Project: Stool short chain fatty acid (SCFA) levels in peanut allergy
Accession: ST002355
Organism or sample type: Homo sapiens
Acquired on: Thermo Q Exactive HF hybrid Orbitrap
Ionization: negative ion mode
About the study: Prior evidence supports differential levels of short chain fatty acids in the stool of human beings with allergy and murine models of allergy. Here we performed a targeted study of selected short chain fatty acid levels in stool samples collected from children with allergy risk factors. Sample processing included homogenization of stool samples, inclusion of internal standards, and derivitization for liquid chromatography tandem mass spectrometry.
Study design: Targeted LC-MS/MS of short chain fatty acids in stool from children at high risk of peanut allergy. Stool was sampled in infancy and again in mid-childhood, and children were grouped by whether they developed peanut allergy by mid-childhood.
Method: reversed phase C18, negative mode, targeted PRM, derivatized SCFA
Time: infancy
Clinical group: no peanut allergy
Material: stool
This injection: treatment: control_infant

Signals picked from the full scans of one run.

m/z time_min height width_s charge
318.8754 7.93 5.8e3 19 -
321.9121 7.93 5.6e3 4 -
218.9634 7.93 5.4e3 3 -
177.0399 7.94 6.6e3 10 -
279.0820 7.94 5.9e3 2 -
326.9043 7.94 5.6e3 6 -
160.9821 7.94 5.4e3 4 -
220.0727 7.95 2.5e4 3 -
281.0059 7.95 7.4e3 46 -
345.0385 7.95 5.5e3 10 -
154.9898 7.95 5.5e3 2 -
195.9243 7.95 5.5e3 5 -
383.1543 7.96 8.3e3 2 -
266.9902 7.96 5.7e3 4 -
152.9777 7.96 6.2e3 4 -
314.8745 7.96 6.0e3 10 -
183.0070 7.96 6.0e3 2 -
181.0113 7.96 5.7e3 8 -
413.2012 7.96 1.1e4 3 -
333.9387 7.96 7.6e3 65 -
285.0371 7.96 6.0e3 4 -
230.9000 7.97 5.9e3 7 -
221.8425 7.97 5.7e3 2 -
301.0485 7.98 8.3e3 11 -
373.0112 7.98 7.5e3 49 -
207.0249 7.98 6.2e3 8 -
218.9343 7.98 6.0e3 2 -
164.8969 7.98 5.5e3 2 -
215.1288 7.98 1.9e4 15 -
185.0815 7.98 9.8e3 4 -
225.0156 7.98 6.7e3 20 -
214.9947 7.99 1.3e4 7 -
317.0232 7.99 6.5e3 9 -
211.8307 7.99 6.4e3 3 -
216.9929 7.99 5.7e3 2 -
307.1417 7.99 2.2e4 2 -
323.0792 7.99 1.8e4 2 -
300.9921 7.99 7.7e3 16 -
228.9907 7.99 7.3e3 8 -
345.0385 7.99 6.6e3 2 -
